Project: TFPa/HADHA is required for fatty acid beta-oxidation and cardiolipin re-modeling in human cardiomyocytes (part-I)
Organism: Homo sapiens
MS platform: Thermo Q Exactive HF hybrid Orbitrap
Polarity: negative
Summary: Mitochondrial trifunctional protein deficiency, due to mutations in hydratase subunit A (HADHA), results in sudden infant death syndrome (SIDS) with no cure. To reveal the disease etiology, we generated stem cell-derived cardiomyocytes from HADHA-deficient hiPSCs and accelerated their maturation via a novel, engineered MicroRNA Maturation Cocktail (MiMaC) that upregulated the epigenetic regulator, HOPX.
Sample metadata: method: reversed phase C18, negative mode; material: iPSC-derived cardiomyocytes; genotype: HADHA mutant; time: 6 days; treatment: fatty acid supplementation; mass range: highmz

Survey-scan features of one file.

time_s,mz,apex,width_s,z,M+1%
546,1658.9750,2.4e4,4,-,-
546,1602.0054,2.3e4,9,-,-
546,1571.9602,2.3e4,2,1,76
546,1673.9290,2.1e4,2,1,107
546,1677.9003,1.8e4,2,-,-
546,1538.9870,8.9e4,6,-,-
546,1298.9004,7.4e4,10,1,86
546,1625.9827,6.4e4,6,-,-
546,1499.3971,6.0e4,4,-,-
546,1633.9841,5.7e4,6,1,83
546,1619.9375,5.2e4,7,-,-
546,1297.8901,3.5e4,4,-,-
546,1600.9777,3.0e4,6,-,-
546,1637.9487,2.7e4,6,1,98
546,1627.9955,2.7e4,7,-,-
546,1475.3523,2.6e4,3,-,-
546,1519.9729,2.5e4,8,-,-
546,1428.2068,2.4e4,4,1,94
546,1697.9633,2.4e4,3,1,117
546,1576.9185,2.4e4,2,1,104
546,1631.9403,2.2e4,2,-,-
546,1527.9333,1.8e4,5,1,134
546,1715.9772,1.7e4,4,1,99
546,1779.9548,1.7e4,2,-,-
547,1655.9682,3.5e4,6,1,83
547,1622.9481,1.9e4,2,-,-
547,1650.8767,1.8e4,2,-,-
547,1692.9538,1.7e4,2,-,-
547,1708.9904,2.6e4,6,1,52
547,1477.3475,1.9e4,4,-,-
547,1497.9744,1.1e5,6,1,95
547,1483.3809,7.1e4,4,1,145
547,1500.3940,5.8e4,4,1,83
547,1497.3989,4.4e4,4,1,121
547,1642.0055,4.4e4,7,-,-
547,1454.2285,4.3e4,6,1,102
547,1555.9475,4.2e4,6,1,93
547,1657.9698,3.6e4,2,-,-
547,1574.9681,3.2e4,7,-,-
547,1529.9312,2.8e4,6,1,72
547,1662.9892,2.2e4,7,-,-
547,1569.9495,1.9e4,2,1,74
547,1659.9552,1.8e4,2,-,-
547,1612.9483,1.8e4,5,-,-
547,1455.2918,1.8e4,3,-,-
548,1724.9682,2.2e4,5,-,-
548,1478.3520,1.7e4,3,-,-
548,1476.3476,2.6e4,4,-,-
549,1647.9573,2.1e4,7,1,75
549,1676.9063,1.9e4,5,-,-
549,1455.1881,3.3e4,6,-,-
549,1664.9674,2.4e4,5,-,-
549,1707.9930,2.3e4,5,-,-
549,1456.2321,2.0e4,6,-,-
549,1638.9401,1.9e4,3,-,-
549,1551.9816,1.1e5,6,1,89
549,1543.9809,9.3e4,6,-,-
549,1641.0107,7.5e4,6,-,-
549,1642.9830,4.5e4,7,1,93
549,1603.0255,2.8e4,5,-,-
549,1661.9877,2.3e4,7,-,-
549,1722.0119,2.2e4,2,1,71
549,1659.9890,1.9e4,3,-,-
549,1596.9402,1.9e4,2,-,-
549,1575.9272,1.8e4,4,1,144
549,1539.9903,8.3e4,6,1,47
549,1579.9804,8.0e4,7,1,69
549,1626.9881,5.1e4,6,-,-
549,1491.9539,4.2e4,6,1,89
549,1620.9383,4.1e4,7,1,70
549,1644.9587,2.5e4,9,1,98
549,1658.9575,2.1e4,5,-,-
549,1546.9915,1.8e4,4,1,56
549,1699.9537,1.7e4,4,-,-
549,1618.9332,5.6e4,7,-,-
549,1563.9841,3.9e4,6,-,-
550,1565.0027,2.9e4,6,-,-
550,1485.0354,2.0e4,4,-,-
550,1324.9182,1.9e4,8,1,79
550,1611.9500,1.7e4,3,-,-
551,1666.0223,2.8e4,2,1,101
551,1566.0048,2.7e4,7,-,-
551,1660.0035,2.7e4,3,-,-
551,1589.9896,2.2e4,3,-,-
551,1679.9723,2.0e4,4,1,55
551,1651.9977,1.7e4,4,-,-
551,1585.0199,7.9e4,5,-,-
551,1586.9902,6.6e4,6,1,74
551,1569.9990,2.6e4,6,-,-
551,1300.9092,2.5e4,10,-,-
551,1606.0045,2.1e4,5,1,110
551,1578.0036,2.4e4,6,1,105
551,1646.9558,2.0e4,7,-,-
551,1661.0036,1.8e4,3,-,-
551,1584.0165,8.1e4,6,-,-
551,1586.0138,4.8e4,6,-,-
551,1523.9942,3.4e4,6,1,94
551,1571.0063,2.7e4,4,-,-
554,1417.0010,1.8e4,7,-,-
554,1415.9995,2.0e4,8,-,-
555,1488.0337,1.8e4,7,1,76
555,1442.0146,5.7e4,6,1,87
555,1708.4151,8.2e4,4,-,-
555,1462.0201,8.0e4,9,1,84
555,1691.4246,7.6e4,3,1,162
555,1528.0278,7.5e4,9,1,92
555,1681.3950,5.5e4,3,1,160
555,1714.4123,5.4e4,3,-,-
555,1222.9141,3.0e4,5,1,90
555,1484.0056,3.0e4,4,1,78
557,1709.4157,1.4e5,4,1,126
557,1715.4117,2.6e4,4,-,-
557,1469.0345,2.8e4,6,1,50
558,1412.0053,2.4e4,7,-,-
559,1413.0085,2.2e4,6,-,-
559,1468.0314,2.8e4,6,-,-
561,1532.0628,3.6e4,8,-,-
562,1300.9151,2.1e4,8,-,-
562,1484.9402,3.9e4,5,-,-
562,1533.0661,3.3e4,8,-,-
562,1589.9949,2.2e4,5,-,-
562,1486.9332,1.8e4,5,1,65
562,1414.0163,1.7e4,9,1,59
563,1399.9649,6.6e4,6,1,75
563,1379.9905,8.4e4,6,1,33
563,1510.9585,6.0e4,6,-,-
563,1507.9714,5.1e4,4,1,96
563,1483.9376,4.7e4,5,-,-
563,1485.9347,3.4e4,5,-,-
563,1439.0243,3.3e4,7,-,-
563,1488.9655,1.8e4,5,-,-
563,1494.9662,1.9e4,5,1,56
564,1509.9637,4.3e4,6,-,-
564,1440.0318,2.0e4,8,-,-
565,1511.9575,5.0e4,6,1,45
565,1533.9935,3.0e4,5,1,105
565,1493.9629,2.2e4,6,-,-
565,1590.9986,1.9e4,5,-,-
566,1536.9743,5.0e4,7,-,-
566,1538.9759,2.5e4,7,1,57
566,1499.9945,2.3e4,7,-,-
566,1557.4028,3.7e4,3,1,143
566,1571.4170,2.0e4,3,-,-
566,1578.3946,1.7e4,3,1,53
566,1572.4186,3.2e4,3,1,113
566,1563.9934,2.9e4,7,1,57
567,1537.9739,3.9e4,6,-,-
567,1500.9985,1.8e4,6,-,-
567,1560.0196,4.2e4,5,1,89
567,1576.4017,2.8e4,3,1,74
567,1459.0397,1.3e5,5,1,26
567,1535.9720,4.3e4,7,-,-
568,1504.0281,9.6e4,6,-,-
569,1505.0316,6.9e4,7,-,-
569,1485.0552,3.9e4,6,-,-
572,1786.4330,1.2e5,3,-,-
572,1755.4155,4.1e4,3,-,-
572,1881.4208,1.8e4,3,1,104
572,1765.4439,3.6e4,4,1,170
573,1787.4325,8.1e4,3,1,61
573,1782.4344,7.2e4,3,1,158
573,1756.4163,6.9e4,3,1,143
574,1508.0625,4.3e4,8,1,96
574,1530.0447,1.7e4,8,1,99
574,1300.9185,4.6e4,4,1,80
583,1631.4222,2.1e4,3,1,152
583,1633.4218,4.2e4,3,1,83
583,1406.0140,3.4e4,6,1,76
584,1649.4285,2.1e4,3,1,91
584,1427.9970,1.7e4,6,1,77
584,1454.0122,6.0e4,7,1,73
585,1432.0306,1.2e5,6,1,88
586,1435.0408,1.7e4,6,1,33
586,1458.0456,8.5e4,8,1,90
586,1484.0596,3.1e4,8,-,-
587,1481.0334,3.0e4,8,-,-
587,1861.4502,5.4e4,3,1,71
588,1860.4511,7.9e4,3,-,-
588,1857.4526,7.3e4,3,1,133
588,1832.4323,6.8e4,3,1,99
588,1485.0644,2.9e4,8,-,-
588,1845.4596,2.4e4,3,-,-
588,1863.4497,2.0e4,3,1,56
588,1842.4616,6.3e4,3,-,-
588,1829.4333,2.4e4,3,-,-
589,1859.4517,9.3e4,3,-,-
589,1843.4611,4.9e4,3,1,78
589,1856.4524,4.3e4,3,-,-
589,1830.4341,4.2e4,3,1,158
589,1839.4604,2.7e4,3,1,160
589,1836.4295,2.2e4,3,1,65
589,1300.9180,1.7e4,4,1,76
599,1705.4415,1.9e4,3,1,145
599,1720.4571,2.1e4,3,1,119
599,1709.4398,2.6e4,3,1,67
599,1723.4513,2.1e4,3,1,82
601,1913.4778,2.0e4,3,-,-
602,1936.4665,2.2e4,3,1,64
602,1914.4803,3.5e4,3,1,132
602,1930.4703,2.3e4,3,-,-
602,1903.4494,1.6e4,3,1,169
602,1931.4704,4.4e4,3,1,121
603,1408.0279,1.6e4,5,1,79
614,1782.4571,3.2e4,3,-,-
614,1796.4724,3.1e4,3,-,-
614,1798.4686,2.0e4,3,1,59
615,1797.4711,2.8e4,3,-,-
615,1980.4670,2.9e4,3,1,96
615,1783.4564,2.9e4,3,1,67
615,1988.4975,2.8e4,3,1,137
615,1794.4734,2.6e4,3,1,129
615,1979.4678,2.5e4,3,-,-
615,1983.4652,1.9e4,3,-,-
615,1987.4937,1.6e4,3,-,-
621,1214.0366,1.7e4,4,-,-
628,1854.4774,2.0e4,3,1,123
640,1931.4917,1.7e4,3,-,-
641,1675.2211,3.2e4,6,1,113
641,1929.4931,1.8e4,3,1,94
644,1216.0519,7.9e4,5,1,90
651,1242.0669,2.1e4,4,1,88
656,1554.2258,2.3e4,4,1,108
665,1244.0820,2.0e4,4,-,-
666,1218.0672,5.9e4,4,1,92
666,1245.0855,1.8e4,4,1,57
667,1744.2860,2.1e4,7,-,-
676,1295.9547,2.2e4,25,-,-
684,1337.9989,1.9e4,37,-,-
685,1328.0903,4.4e4,12,-,-
686,1222.9135,7.4e4,51,1,97
686,1370.1372,6.1e4,12,-,-
686,1372.1404,4.6e4,28,1,62
686,1294.9524,2.4e4,11,-,-
686,1225.9169,2.4e4,50,1,41
687,1224.9163,5.1e4,49,-,-
687,1250.9382,2.0e4,12,-,-
687,1296.9556,1.6e4,40,-,-
687,1371.1392,6.6e4,40,-,-
687,1206.8916,2.7e4,13,-,-
688,1247.9333,3.7e4,13,1,107
688,1205.8896,2.5e4,12,-,-
688,1336.9995,2.0e4,26,-,-
690,1207.8915,1.9e4,12,-,-
693,1298.1295,1.8e4,2,1,88
697,1344.1939,1.8e4,5,-,-
706,1388.2235,1.7e4,5,1,93
708,1472.1968,2.0e4,3,1,95
714,1410.2461,2.0e4,2,1,118
715,1300.0042,2.8e4,2,1,101
715,1310.0348,1.9e4,2,1,79
718,1472.1883,3.4e4,2,-,-
718,1458.2948,2.4e4,6,-,-
718,1443.2782,2.4e4,4,1,67
718,1470.1812,5.8e4,2,1,110
718,1496.2035,3.7e4,2,1,119
718,1456.2872,3.0e4,4,-,-
718,1442.2754,1.9e4,4,-,-
719,1457.2907,3.1e4,4,-,-
720,1284.8891,2.3e4,6,-,-
720,1549.2336,1.8e4,2,1,54
721,1297.9506,3.0e4,7,-,-
721,1261.8922,2.0e4,11,1,57
723,1236.1061,8.1e4,2,1,111
723,1282.8774,4.0e4,14,-,-
723,1258.8920,3.6e4,10,1,103
723,1212.0632,3.2e4,2,1,83
723,1222.0900,3.1e4,2,1,111
723,1498.2198,2.6e4,2,1,115
723,1254.9025,2.4e4,14,-,-
723,1472.2010,1.9e4,2,1,102
723,1216.8552,1.7e4,22,-,-
723,1297.9828,3.5e4,1,1,101
723,1372.9461,1.8e4,13,1,103
724,1517.6466,2.3e4,13,1,67
724,1252.9045,3.2e4,14,1,102
725,1288.9086,1.8e4,13,-,-
725,1371.9472,1.7e4,9,-,-
726,1259.1319,6.4e4,2,1,51
726,1258.1285,5.1e4,2,-,-
726,1297.9469,3.7e4,9,-,-
726,1295.9547,1.3e5,14,-,-
726,1284.0801,3.1e4,6,-,-
726,1547.2199,2.2e4,5,-,-
726,1354.9916,2.1e4,7,-,-
726,1516.6430,2.0e4,14,-,-
726,1310.9507,2.0e4,4,-,-
726,1313.9367,1.7e4,4,-,-
728,1267.9248,2.4e4,8,-,-
728,1355.9872,1.8e4,5,-,-
728,1294.9514,1.2e5,16,-,-
728,1208.8918,8.0e4,12,-,-
728,1251.9483,7.6e4,15,-,-
728,1612.2721,3.3e4,24,-,-
728,1398.0312,2.2e4,9,-,-
728,1302.1513,1.9e4,2,1,92
728,1530.6580,1.9e4,8,1,126
728,1503.1406,1.9e4,4,-,-
728,1379.9982,4.4e4,22,-,-
728,1398.9620,1.7e4,5,-,-
728,1440.1233,1.7e4,8,-,-
729,1308.8997,2.9e4,12,1,62
729,1424.1256,1.7e4,2,-,-
729,1308.1561,6.5e4,2,1,50
729,1544.6740,3.9e4,9,1,114
729,1383.0018,1.9e4,18,1,95
729,1405.0789,1.0e5,16,-,-
729,1296.9556,9.1e4,15,-,-
729,1391.0610,5.3e4,16,-,-
729,1375.1480,5.0e4,9,-,-
729,1243.8685,4.9e4,10,-,-
729,1319.0326,4.7e4,14,-,-
729,1209.9072,4.0e4,10,1,67
729,1233.9852,3.2e4,15,-,-
729,1560.6953,3.1e4,8,1,48
729,1547.2104,2.8e4,5,-,-
729,1265.9212,2.7e4,7,1,114
729,1210.2435,2.3e4,4,1,95
729,1245.8675,2.0e4,7,-,-
729,1310.9518,2.0e4,1,-,-
729,1238.2730,1.8e4,5,-,-
729,1330.9361,1.8e4,10,-,-
729,1502.1390,1.7e4,4,-,-
729,1597.1444,1.7e4,7,-,-
729,1477.1190,4.9e4,15,-,-
729,1452.1466,3.4e4,16,-,-
729,1321.0563,3.3e4,5,-,-
729,1375.9775,1.9e4,12,-,-
730,1466.0584,3.0e4,15,-,-
730,1307.8994,3.2e4,9,-,-
730,1537.1815,2.7e4,15,-,-
730,1318.0136,5.4e4,16,-,-
730,1241.8692,4.9e4,10,1,100
730,1558.6900,4.8e4,10,1,108
730,1270.8906,2.0e4,5,1,53
731,1244.8690,3.0e4,10,-,-
731,1287.9129,2.8e4,17,-,-
731,1546.6804,2.7e4,9,-,-
731,1268.8887,2.3e4,6,1,102
731,1341.0064,1.9e4,9,-,-
731,1353.1302,1.7e4,5,-,-
731,1374.9703,1.7e4,13,-,-
731,1351.9934,2.0e4,14,-,-
731,1489.2055,1.8e4,16,-,-
731,1399.1694,5.9e4,20,-,-
731,1286.9154,4.6e4,11,-,-
731,1308.9717,4.5e4,10,-,-
731,1226.9484,3.7e4,11,1,53
731,1307.9686,3.4e4,10,-,-
731,1252.9694,2.9e4,9,-,-
731,1217.9677,2.9e4,14,-,-
731,1310.9217,2.8e4,9,1,116
731,1346.1768,2.4e4,1,1,118
731,1234.9872,2.4e4,13,-,-
731,1462.1640,2.3e4,13,-,-
731,1465.0472,2.1e4,11,-,-
731,1298.0971,2.1e4,16,-,-
731,1424.1155,1.8e4,9,1,111
731,1495.1271,1.7e4,14,-,-
731,1371.2165,3.7e4,1,-,-
732,1574.7093,2.1e4,9,-,-
732,1356.2014,2.8e4,2,1,124
732,1397.0307,1.9e4,6,-,-
732,1302.0586,3.3e4,17,-,-
732,1297.3235,1.8e4,5,-,-
732,1487.0926,1.8e4,13,-,-
733,1401.1286,1.1e5,22,1,81
733,1332.0950,1.0e5,16,-,-
733,1389.0496,9.8e4,19,-,-
733,1522.1770,7.6e4,18,-,-
733,1285.9152,7.2e4,15,-,-
733,1283.9106,7.0e4,12,-,-
733,1586.7202,6.5e4,9,1,123
733,1446.1827,5.0e4,22,-,-
733,1502.2086,4.7e4,2,-,-
733,1285.0841,4.3e4,11,1,60
733,1215.9659,4.0e4,14,-,-
733,1319.9723,4.0e4,10,1,115
733,1453.1471,3.9e4,16,1,67
733,1309.9668,3.7e4,9,-,-
733,1362.0159,3.6e4,16,-,-
733,1232.9878,3.6e4,13,-,-
733,1504.2150,3.5e4,13,-,-
733,1563.2034,3.4e4,10,1,79
733,1570.3160,3.1e4,22,-,-
733,1294.3368,3.0e4,4,-,-
733,1416.1478,3.0e4,13,1,116
733,1568.4447,2.9e4,1,1,66
733,1467.0668,2.8e4,13,-,-
733,1572.7038,2.7e4,10,1,148
733,1382.0024,2.5e4,13,-,-
733,1503.1416,2.4e4,11,-,-
733,1252.2899,2.4e4,6,1,77
733,1299.0994,2.4e4,15,-,-
733,1596.4754,2.4e4,2,1,130
733,1439.1231,2.3e4,16,-,-
733,1277.9909,2.3e4,12,1,100
733,1530.2292,2.3e4,13,1,104
733,1496.1438,2.1e4,6,-,-
733,1505.1565,2.1e4,7,-,-
733,1533.2301,2.1e4,3,-,-
